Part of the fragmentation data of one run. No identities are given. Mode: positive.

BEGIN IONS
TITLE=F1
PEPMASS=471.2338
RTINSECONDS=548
142.937 19
283.261 9
391.279 5
471.233 100
END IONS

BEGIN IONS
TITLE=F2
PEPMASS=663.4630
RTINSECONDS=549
663.463 100
END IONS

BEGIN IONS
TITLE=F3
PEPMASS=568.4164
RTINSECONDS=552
133.086 7
175.100 2
177.113 11
183.209 3
261.136 3
265.161 3
309.279 3
371.222 6
553.419 3
568.415 100
END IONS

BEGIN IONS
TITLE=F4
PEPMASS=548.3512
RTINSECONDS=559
166.089 4
177.113 5
308.291 15
333.187 6
545.397 8
546.401 6
548.350 100
END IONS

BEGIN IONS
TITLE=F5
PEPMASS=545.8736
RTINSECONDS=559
133.086 71
144.076 84
166.087 58
177.113 90
178.114 42
210.114 41
308.293 100
333.187 46
377.219 39
END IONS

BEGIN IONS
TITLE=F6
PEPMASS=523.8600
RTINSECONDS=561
133.086 100
144.075 94
177.113 87
188.098 57
221.138 57
289.158 49
377.212 75
429.280 73
END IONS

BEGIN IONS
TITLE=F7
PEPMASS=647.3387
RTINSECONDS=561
527.385 4
528.392 2
567.386 2
647.340 100
END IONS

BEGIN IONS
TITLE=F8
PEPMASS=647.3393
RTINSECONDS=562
133.086 1
527.389 6
528.386 1
567.381 1
568.376 1
645.415 1
647.339 100
END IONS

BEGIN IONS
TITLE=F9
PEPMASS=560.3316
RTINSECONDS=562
100.114 16
140.068 6
146.123 5
154.123 4
156.103 6
158.104 17
167.113 5
168.102 12
172.103 4
172.133 24
176.106 100
177.108 31
182.117 43
183.122 7
184.133 4
190.123 4
200.127 11
206.114 4
216.102 36
217.105 8
234.110 18
283.260 4
299.230 4
315.202 5
343.197 10
361.207 27
362.215 8
387.226 4
391.216 5
415.228 5
433.231 4
445.239 4
END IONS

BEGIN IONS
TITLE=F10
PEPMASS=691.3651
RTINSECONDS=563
571.418 4
590.429 1
591.441 1
691.365 100
END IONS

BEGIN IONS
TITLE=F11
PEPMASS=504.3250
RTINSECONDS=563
115.966 5
133.088 8
144.076 9
177.109 9
213.927 5
333.187 10
377.208 5
481.263 6
501.370 16
501.813 4
502.374 14
504.323 100
END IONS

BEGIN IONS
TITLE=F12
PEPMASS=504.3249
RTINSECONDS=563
133.081 6
144.075 11
166.085 6
177.112 13
333.192 5
501.378 11
502.378 9
504.324 100
END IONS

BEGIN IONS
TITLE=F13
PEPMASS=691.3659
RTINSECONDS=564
571.414 3
691.366 100
END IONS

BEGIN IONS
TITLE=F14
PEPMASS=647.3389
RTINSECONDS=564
177.112 3
567.382 3
647.338 100
END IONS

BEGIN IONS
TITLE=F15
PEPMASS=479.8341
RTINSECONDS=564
133.086 79
144.077 63
177.111 100
233.070 41
289.159 42
333.185 71
413.288 48
419.229 70
421.250 46
437.236 41
463.241 48
END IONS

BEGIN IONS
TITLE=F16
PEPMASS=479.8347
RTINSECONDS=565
133.087 82
144.079 77
177.114 100
333.186 76
377.215 97
421.239 47
END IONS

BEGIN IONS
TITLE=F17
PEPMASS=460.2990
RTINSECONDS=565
133.087 7
144.078 10
457.352 7
460.298 100
END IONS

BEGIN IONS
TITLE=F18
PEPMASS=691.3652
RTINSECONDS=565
571.426 5
691.365 100
END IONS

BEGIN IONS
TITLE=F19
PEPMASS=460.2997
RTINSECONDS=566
133.086 6
144.077 6
457.284 6
460.299 100
END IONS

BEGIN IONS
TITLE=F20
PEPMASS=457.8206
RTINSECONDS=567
133.085 100
177.112 71
309.280 71
END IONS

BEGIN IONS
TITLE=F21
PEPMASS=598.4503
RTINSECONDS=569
169.195 5
215.127 79
216.131 12
257.241 5
311.293 100
312.297 20
598.456 6
END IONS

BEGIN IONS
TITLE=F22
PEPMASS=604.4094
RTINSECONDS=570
215.128 33
216.129 14
311.292 56
312.295 20
313.296 13
602.486 12
604.411 100
END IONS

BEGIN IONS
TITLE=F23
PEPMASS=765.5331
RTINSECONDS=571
177.110 3
765.532 100
END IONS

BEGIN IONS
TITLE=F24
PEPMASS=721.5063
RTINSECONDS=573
720.097 2
720.441 2
721.505 100
721.664 2
END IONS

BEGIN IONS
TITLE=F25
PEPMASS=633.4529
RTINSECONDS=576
632.450 1
633.453 100
END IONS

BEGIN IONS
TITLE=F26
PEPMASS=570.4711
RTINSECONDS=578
199.137 9
215.126 84
216.129 12
283.260 6
297.276 5
311.293 100
312.294 24
313.298 4
570.468 26
END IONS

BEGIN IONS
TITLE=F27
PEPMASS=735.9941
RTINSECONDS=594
133.088 79
144.075 43
166.090 49
177.112 100
188.105 37
210.115 39
221.135 44
333.188 43
377.214 26
421.239 45
457.305 29
END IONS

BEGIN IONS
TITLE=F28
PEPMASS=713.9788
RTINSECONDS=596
122.065 60
133.087 70
144.078 34
166.089 61
177.111 100
188.104 46
199.123 30
201.111 30
210.115 50
221.136 34
254.146 30
289.161 37
309.189 32
377.217 63
END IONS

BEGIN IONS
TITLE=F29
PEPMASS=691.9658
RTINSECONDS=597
117.092 29
133.086 100
144.075 47
166.089 52
177.109 72
188.099 26
210.113 22
221.135 29
225.257 23
333.188 34
377.211 42
421.237 29
441.316 26
525.266 20
END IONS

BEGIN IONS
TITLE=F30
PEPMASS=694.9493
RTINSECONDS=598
133.087 8
144.076 7
166.089 10
177.110 7
188.098 5
221.137 4
375.199 5
377.213 5
485.335 4
501.342 5
691.497 19
692.497 16
694.946 100
END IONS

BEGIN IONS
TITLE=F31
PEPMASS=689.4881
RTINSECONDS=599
117.090 34
133.087 100
144.075 50
175.096 22
177.112 84
188.098 26
221.136 45
377.217 40
419.224 29
421.244 29
END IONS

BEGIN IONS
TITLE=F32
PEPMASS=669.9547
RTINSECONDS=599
131.074 22
133.088 98
144.076 60
161.113 29
166.089 71
177.111 100
178.116 32
188.104 40
210.113 29
221.137 55
232.125 25
333.186 57
377.211 23
385.249 31
421.239 21
457.314 21
657.367 22
END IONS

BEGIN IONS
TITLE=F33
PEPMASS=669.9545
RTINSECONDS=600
124.079 21
133.087 100
144.077 67
166.090 54
177.111 40
188.100 33
210.115 32
221.141 38
333.184 37
377.214 42
421.241 32
613.342 29
END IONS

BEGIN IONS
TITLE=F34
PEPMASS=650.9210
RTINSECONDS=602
133.085 3
144.079 3
166.089 6
177.111 6
188.100 4
210.115 3
289.159 4
333.189 5
421.236 4
647.469 26
648.466 17
650.922 100
END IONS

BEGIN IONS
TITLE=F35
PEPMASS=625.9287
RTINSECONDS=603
133.086 100
144.076 63
146.096 25
155.097 27
166.090 82
177.111 69
188.100 70
221.132 23
289.161 21
333.187 70
334.191 30
375.196 27
377.211 30
378.229 25
421.247 22
569.318 26
END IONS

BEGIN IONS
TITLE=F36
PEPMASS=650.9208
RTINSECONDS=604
133.088 5
647.470 100
648.470 95
650.921 25
END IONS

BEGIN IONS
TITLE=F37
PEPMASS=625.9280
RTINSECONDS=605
133.087 62
144.074 33
166.089 40
177.112 46
178.117 22
210.116 26
283.261 100
284.262 46
333.186 40
377.210 25
421.247 21
613.338 28
END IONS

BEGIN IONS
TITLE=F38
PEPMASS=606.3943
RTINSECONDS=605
133.084 5
144.076 2
166.088 3
177.113 7
188.102 3
221.139 3
333.185 3
377.208 6
378.209 2
603.441 55
604.445 45
606.391 100
END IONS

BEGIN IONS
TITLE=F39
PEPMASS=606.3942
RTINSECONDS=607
144.075 3
333.186 2
377.208 2
421.244 2
603.443 100
604.445 81
606.392 20
END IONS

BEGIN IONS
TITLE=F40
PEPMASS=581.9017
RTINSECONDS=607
133.088 98
144.077 70
166.088 64
177.111 97
188.101 21
210.114 27
221.136 38
283.260 100
284.265 34
327.196 20
334.206 27
377.213 27
414.288 19
421.225 27
443.295 25
465.259 22
501.340 23
569.309 21
END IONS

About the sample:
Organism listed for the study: Homo sapiens
Acquired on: maXis
Material: child mattress dust
Health: no asthma
Data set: Mattress Dust
